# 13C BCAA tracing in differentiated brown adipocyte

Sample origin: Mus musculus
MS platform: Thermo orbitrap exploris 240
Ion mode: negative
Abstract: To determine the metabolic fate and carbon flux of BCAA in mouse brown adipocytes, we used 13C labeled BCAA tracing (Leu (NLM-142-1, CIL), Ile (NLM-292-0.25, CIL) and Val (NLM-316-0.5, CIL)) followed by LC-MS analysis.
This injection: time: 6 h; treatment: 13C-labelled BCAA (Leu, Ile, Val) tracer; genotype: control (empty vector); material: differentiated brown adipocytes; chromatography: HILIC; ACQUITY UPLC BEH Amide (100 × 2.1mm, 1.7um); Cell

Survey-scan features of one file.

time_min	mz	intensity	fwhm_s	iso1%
6.27	450.980	8.5e4	5	-
6.27	427.019	8.1e4	6	-
6.28	223.028	2.6e5	5	7
6.28	181.009	1.8e5	8	-
6.28	157.123	9.5e4	27	-
6.28	190.015	8.0e4	3	-
6.30	108.012	8.3e5	3	-
6.30	328.022	8.1e4	4	-
6.31	306.040	3.6e5	4	13
6.31	354.021	1.3e5	6	-
6.31	295.980	1.1e5	5	-
6.31	394.014	8.1e4	6	-
6.31	344.978	7.7e4	5	-
6.31	187.098	7.6e4	7	-
6.32	190.016	1.0e6	4	4
6.32	281.978	9.1e5	4	-
6.32	361.104	5.7e5	4	-
6.32	286.060	5.3e5	4	-
6.32	241.010	4.4e5	3	-
6.32	321.017	3.9e5	4	-
6.32	254.988	3.9e5	3	-
6.32	288.076	3.8e5	4	-
6.32	272.019	2.8e5	5	-
6.32	279.007	2.7e5	4	-
6.32	188.002	2.5e5	4	-
6.32	324.025	2.3e5	3	-
6.32	295.024	2.1e5	3	-
6.32	148.005	1.8e5	4	-
6.32	137.987	1.6e5	4	-
6.32	403.020	1.5e5	4	-
6.32	361.009	1.4e5	3	-
6.32	154.062	1.3e5	4	-
6.32	292.084	1.2e5	3	-
6.32	205.989	1.1e5	4	-
6.32	165.053	1.1e5	16	-
6.32	540.084	1.0e5	3	-
6.32	163.025	9.6e4	11	-
6.32	194.986	9.6e4	3	-
6.32	292.104	8.6e4	3	-
6.32	283.974	8.1e4	2	-
6.32	208.985	7.9e4	3	-
6.34	518.102	6.8e5	3	29
6.34	119.976	5.5e5	4	-
6.34	124.007	2.9e5	4	-
6.34	122.976	2.1e5	4	-
6.34	230.008	1.5e5	4	-
6.34	153.982	1.5e5	4	-
6.34	293.176	1.5e5	7	17
6.34	165.019	1.4e5	5	-
6.34	311.099	1.4e5	4	-
6.34	253.039	1.1e5	3	-
6.34	165.971	9.0e4	4	-
6.34	282.977	9.0e4	3	-
6.34	183.064	8.8e4	7	-
6.35	374.094	1.1e6	4	13
6.35	312.011	1.4e5	6	-
6.35	133.014	1.3e5	7	-
6.35	130.051	1.0e5	4	-
6.35	330.040	9.0e4	6	-
6.35	377.982	8.0e4	5	-
6.35	190.037	7.4e4	7	-
6.35	311.954	7.0e4	5	-
6.36	89.044	6.0e5	5	7
6.36	194.906	4.8e5	4	-
6.36	315.081	2.6e5	7	10
6.36	235.954	2.4e5	3	-
6.36	123.902	1.4e5	7	-
6.36	213.017	1.3e5	4	-
6.36	262.955	1.2e5	4	-
6.36	90.047	1.2e5	3	-
6.36	278.001	1.1e5	3	-
6.36	240.036	1.0e5	16	-
6.36	246.059	9.5e4	4	-
6.36	197.043	8.8e4	5	-
6.36	181.048	8.5e4	6	-
6.36	114.936	8.1e4	9	-
6.36	242.052	7.7e4	4	-
6.36	288.062	7.6e4	4	-
6.36	195.906	7.3e4	4	-
6.38	305.045	5.4e5	6	13
6.38	115.004	3.0e5	3	-
6.38	327.046	2.4e5	3	-
6.38	114.020	2.1e5	3	-
6.38	203.029	2.0e5	3	-
6.39	127.001	4.7e5	3	-
6.39	204.971	2.1e5	4	-
6.41	134.047	7.8e5	5	-
6.41	196.994	4.0e5	3	-
6.41	286.974	2.4e5	3	-
6.42	179.038	1.0e6	7	-
6.42	252.047	7.4e5	3	-
6.42	119.017	7.2e5	3	-
6.42	143.991	6.9e5	3	-
6.42	239.077	4.2e5	3	-
6.42	565.969	2.8e5	8	-
6.42	316.050	2.3e5	3	-
6.42	320.997	1.9e5	7	-
6.42	659.953	1.9e5	9	-
6.43	334.050	9.1e5	4	-
6.43	553.988	8.5e5	6	-
6.43	540.078	7.1e5	3	-
6.43	614.986	7.0e5	7	-
6.43	803.963	6.8e5	5	-
6.43	416.052	6.6e5	4	-
6.43	498.056	6.4e5	3	-
6.43	171.027	5.8e5	4	-
6.43	696.989	5.6e5	6	-
6.43	545.973	5.3e5	7	49
6.43	778.992	4.3e5	5	-
6.43	721.959	4.3e5	5	-
6.43	622.081	4.2e5	3	-
6.43	874.486	4.0e5	3	-
6.43	635.991	3.9e5	4	-
6.43	860.996	3.5e5	3	-
6.43	331.000	3.5e5	5	-
6.43	647.972	3.1e5	5	-
6.43	280.979	2.2e5	7	-
6.43	560.978	1.9e5	7	-
6.43	335.034	1.7e5	5	-
6.43	822.983	1.6e5	5	-
6.43	237.062	1.5e5	9	-
6.43	112.052	1.5e5	7	-
6.43	320.135	9.7e4	6	-
6.45	756.040	1.1e6	3	-
6.45	657.499	1.1e6	3	113
6.45	668.978	1.1e6	4	46
6.45	750.981	1.1e6	4	-
6.45	844.965	9.7e5	5	12
6.45	739.501	9.6e5	3	125
6.45	873.985	9.3e5	3	-
6.45	791.982	9.1e5	4	-
6.45	124.002	8.7e5	7	-
6.45	832.983	8.4e5	3	-
6.45	838.545	7.4e5	3	-
6.45	553.012	7.3e5	5	-
6.45	575.495	7.1e5	3	-
6.45	619.019	6.7e5	3	-
6.45	203.086	6.3e5	5	-
6.45	512.987	5.3e5	5	-
6.45	710.481	5.3e5	4	-
6.45	792.484	3.7e5	4	-
6.45	885.966	3.7e5	4	-
6.45	76.256	3.6e5	5	-
6.45	751.482	3.6e5	4	-
6.45	688.974	3.5e5	4	69
6.45	587.476	2.9e5	4	-
6.45	595.492	2.7e5	4	-
6.45	116.973	2.2e5	5	-
6.45	413.002	2.1e5	5	-
6.45	485.003	1.9e5	6	-
6.45	194.989	1.7e5	7	-
6.45	155.033	1.7e5	5	-
6.45	554.490	1.7e5	5	-
6.45	396.971	1.6e5	8	-
6.46	616.496	9.8e5	4	-
6.46	586.975	8.1e5	5	-
6.46	594.990	8.0e5	6	-
6.46	698.500	7.6e5	4	-
6.46	645.517	4.1e5	4	-
6.46	763.462	3.2e5	6	-
6.46	774.942	2.4e5	4	-
6.46	635.015	2.3e5	4	-
6.46	658.976	2.3e5	6	-
6.46	82.003	2.2e5	6	-
6.46	127.997	1.9e5	6	-
6.46	253.031	1.4e5	5	-
6.48	692.072	7.6e5	3	-
6.48	762.961	7.2e5	6	-
6.48	680.958	6.6e5	6	-
6.48	532.983	6.3e5	9	-
6.48	203.074	6.0e5	6	-
6.48	606.971	3.7e5	6	-
6.48	186.038	3.7e5	3	-
6.48	639.956	2.6e5	7	-
6.48	722.460	2.1e5	5	-
6.48	884.956	1.9e5	5	-
6.48	802.954	1.9e5	6	-
6.48	681.459	1.3e5	7	-
6.49	122.022	8.3e5	9	-
6.49	450.980	5.1e5	13	-
6.49	598.955	4.6e5	5	-
6.49	222.036	4.6e5	4	-
6.49	304.039	4.4e5	3	-
6.49	504.971	3.9e5	8	-
6.49	386.042	3.4e5	3	-
6.49	557.953	2.3e5	3	-
6.49	524.968	2.1e5	3	-
6.49	704.919	1.3e5	4	-
6.49	283.029	1.1e5	3	-
6.51	165.040	7.0e5	3	-
6.51	142.996	2.9e5	10	-
6.51	516.952	2.8e5	8	-
6.51	158.043	2.7e5	6	-
6.51	72.009	1.9e5	4	-
6.51	416.022	1.3e5	239	-
6.51	262.029	8.4e4	4	-
6.52	286.974	3.3e5	12	-
6.52	434.948	2.6e5	8	-
6.52	202.033	1.9e5	7	-
6.52	622.916	1.4e5	7	-
6.52	126.905	1.1e5	23	-
6.52	528.932	9.5e4	6	-
6.52	100.986	9.4e4	9	-
6.52	282.111	8.0e4	6	-
6.52	388.021	7.9e4	4	-
6.52	475.950	7.7e4	3	-
6.52	114.936	7.6e4	7	-
6.52	536.948	7.3e4	3	-
6.52	144.975	7.0e4	3	-
6.53	368.976	3.8e5	13	-
6.53	204.971	3.0e5	12	-
6.53	156.991	2.1e5	5	-
6.53	352.945	1.9e5	10	-
6.53	521.102	1.3e5	2	-
6.53	270.943	1.1e5	9	-
6.53	220.119	1.0e5	3	-
6.53	507.927	7.8e4	5	-
6.55	165.019	6.3e5	4	9
6.55	286.060	2.4e5	4	-
6.55	540.913	7.3e4	7	-
6.59	265.083	2.4e5	5	-
6.62	203.029	1.0e6	13	5
6.62	156.028	5.1e5	4	-
6.62	94.981	2.4e5	5	-
6.62	193.035	1.9e5	10	-
6.62	296.099	8.6e4	7	-
6.62	150.042	8.1e4	7	-
6.62	215.065	7.1e4	3	-
6.63	172.958	1.0e6	12	-
6.63	292.016	2.6e5	7	-
6.63	309.040	2.0e5	5	16
6.63	154.947	1.5e5	7	-
6.63	196.994	1.4e5	12	-
6.63	521.102	1.3e5	3	34
6.63	247.990	1.3e5	3	-
6.63	232.979	1.2e5	12	-
6.63	101.981	1.2e5	12	-
6.63	173.957	1.1e5	7	-
6.63	232.925	8.5e4	12	-
6.63	159.002	8.0e4	3	-
6.63	398.178	7.7e4	6	-
6.64	195.906	9.3e4	12	-
6.64	236.953	8.9e4	23	-
6.64	395.178	7.3e4	6	-
6.64	181.048	7.3e4	17	-
6.66	101.024	6.5e5	12	-
6.66	194.906	5.4e5	13	-
6.66	147.021	3.9e5	2	-
6.66	302.073	2.4e5	6	11
6.66	246.059	8.0e4	13	-
6.67	131.046	1.4e5	3	-
6.67	313.931	9.0e4	12	-
6.70	102.028	8.4e5	4	16
6.70	73.057	5.2e5	3	-
6.70	248.999	3.8e5	4	16
6.70	166.996	3.6e5	4	11
6.70	115.040	2.9e5	3	15
6.70	331.003	1.5e5	4	21
6.70	288.992	1.3e5	5	-
6.70	370.994	1.1e5	5	-
6.70	149.028	9.9e4	3	-
6.70	413.005	9.3e4	5	-
6.70	229.992	7.8e4	3	-
6.70	245.047	7.1e4	4	-
6.71	163.052	1.0e5	5	-
6.71	335.067	1.0e5	4	-
6.71	143.035	8.6e4	5	-
6.71	272.883	7.9e4	12	-
6.73	166.062	1.7e5	5	-
6.73	164.056	1.6e5	5	-
6.73	203.056	9.2e4	3	-
6.73	162.049	8.8e4	6	-
6.73	228.064	8.4e4	3	-
6.74	121.089	3.9e5	7	-
6.74	164.039	3.3e5	5	-
6.75	262.955	7.9e4	12	-
6.77	169.073	8.1e4	5	-
6.78	88.040	5.2e5	49	-
6.78	241.093	1.5e5	4	-
6.78	308.099	1.5e5	4	18
6.78	189.088	9.6e4	3	-
6.78	304.089	8.6e4	3	-
6.80	227.065	1.1e6	5	15
6.80	188.056	1.1e6	3	8
6.80	315.120	6.9e5	4	21
6.80	249.047	3.7e5	5	13
6.80	167.044	3.6e5	5	15
6.80	309.068	3.1e5	6	16
6.80	127.051	3.1e5	4	12
6.80	319.027	3.0e5	4	12
6.80	148.072	2.6e5	4	-
6.80	395.116	2.0e5	4	27
6.80	481.164	1.9e5	2	-
6.80	161.009	1.8e5	4	-
6.80	331.050	1.6e5	6	16
6.80	286.102	1.5e5	5	18
6.80	335.095	1.5e5	3	23
6.80	128.035	1.4e5	4	-
6.80	483.171	1.1e5	2	-
6.80	477.119	1.1e5	4	-
6.80	289.040	1.0e5	6	23
6.80	397.122	9.6e4	4	-
6.80	149.075	7.6e4	2	-
6.80	203.021	7.1e4	4	-
6.81	87.009	3.1e5	22	8
6.81	215.140	3.1e5	4	-
6.81	391.071	1.3e5	5	18
6.81	218.150	1.2e5	3	-
6.81	417.098	1.1e5	3	28
6.81	337.102	7.4e4	3	-
6.82	121.088	3.9e5	3	-
6.82	118.014	3.4e5	3	-
6.82	197.007	1.2e5	3	-
6.82	164.072	7.5e4	58	-
6.82	413.053	7.4e4	7	-
6.84	272.087	4.1e5	4	13
6.84	72.009	8.6e4	5	-
6.85	189.013	7.8e5	4	-
6.85	231.060	3.8e5	3	-
6.85	278.001	3.5e5	5	-
6.85	186.038	3.4e5	3	-
6.85	245.075	1.3e5	4	-
6.85	280.104	1.2e5	4	-
6.85	290.024	8.3e4	4	-
6.85	268.042	8.3e4	4	-
6.88	131.046	2.1e5	5	-
6.88	119.026	8.0e4	6	-
6.89	182.997	2.7e5	4	-
6.91	103.031	1.1e6	4	-
6.91	117.019	9.6e5	4	-
6.91	145.051	2.2e5	4	8
6.91	205.009	1.6e5	4	20
6.91	139.038	1.5e5	4	-
6.91	146.994	1.1e5	4	-
6.91	443.141	9.8e4	4	-
6.91	331.072	9.3e4	6	-
6.91	142.012	9.0e4	4	-
6.91	245.002	8.3e4	4	-
6.91	317.025	8.3e4	4	-
6.92	295.043	2.9e5	4	10
6.92	214.049	2.1e5	3	-
6.95	120.029	2.2e5	4	14
6.96	73.030	4.5e5	26	11
6.96	143.991	1.2e5	9	-
6.96	221.004	8.6e4	3	-
6.98	131.035	2.2e5	4	-
6.99	203.029	1.3e5	8	-
6.99	324.051	1.2e5	3	-
7.00	242.080	4.2e5	3	-
7.00	330.077	3.2e5	3	-
7.00	188.056	2.6e5	3	-
7.00	253.010	2.6e5	3	-
7.00	278.001	2.2e5	9	-
7.00	398.119	2.1e5	3	-
7.00	480.123	9.8e4	3	-
7.00	400.099	8.3e4	3	-
7.00	420.102	8.2e4	3	-
7.00	171.006	8.1e4	3	-
7.02	172.958	7.8e5	15	-
7.02	193.035	7.1e5	5	-
7.02	173.957	8.5e4	9	-
7.03	194.906	4.3e5	10	-
7.03	235.954	3.4e5	8	-
7.03	232.979	1.3e5	7	-
7.03	313.931	1.2e5	7	-
7.06	318.077	8.5e5	5	15
7.06	506.136	2.5e5	2	-
7.06	443.141	1.6e5	3	-
7.06	503.162	7.0e4	2	-
7.07	129.019	6.7e5	4	12
7.07	340.058	3.4e5	4	-
7.07	135.981	2.3e5	8	-
7.07	328.985	1.9e5	13	-
7.07	349.075	1.0e5	3	-
7.07	365.032	1.0e5	6	-
7.07	285.971	9.4e4	5	-
7.07	404.104	9.1e4	10	-
7.07	344.958	8.9e4	6	-
7.07	227.005	8.3e4	6	-
7.07	262.955	8.3e4	18	-
7.07	78.959	7.0e4	6	-
7.09	547.169	1.0e6	3	-
7.09	223.020	9.8e5	4	15
7.09	145.062	9.7e5	3	13
7.09	104.035	8.6e5	4	-
7.09	283.030	7.6e5	4	-
7.09	325.125	6.6e5	4	-
7.09	217.003	6.3e5	11	-
7.09	87.009	6.2e5	4	-
7.09	193.035	4.9e5	4	-
7.09	261.059	4.3e5	3	-
7.09	305.023	4.2e5	4	-
7.09	236.078	4.2e5	3	-
7.09	246.981	4.0e5	12	-
7.09	278.026	3.9e5	3	-
7.09	546.172	3.6e5	3	-
7.09	173.093	2.9e5	4	-
7.09	263.013	2.7e5	6	-
7.09	334.126	2.7e5	3	-
7.09	463.093	2.7e5	3	-
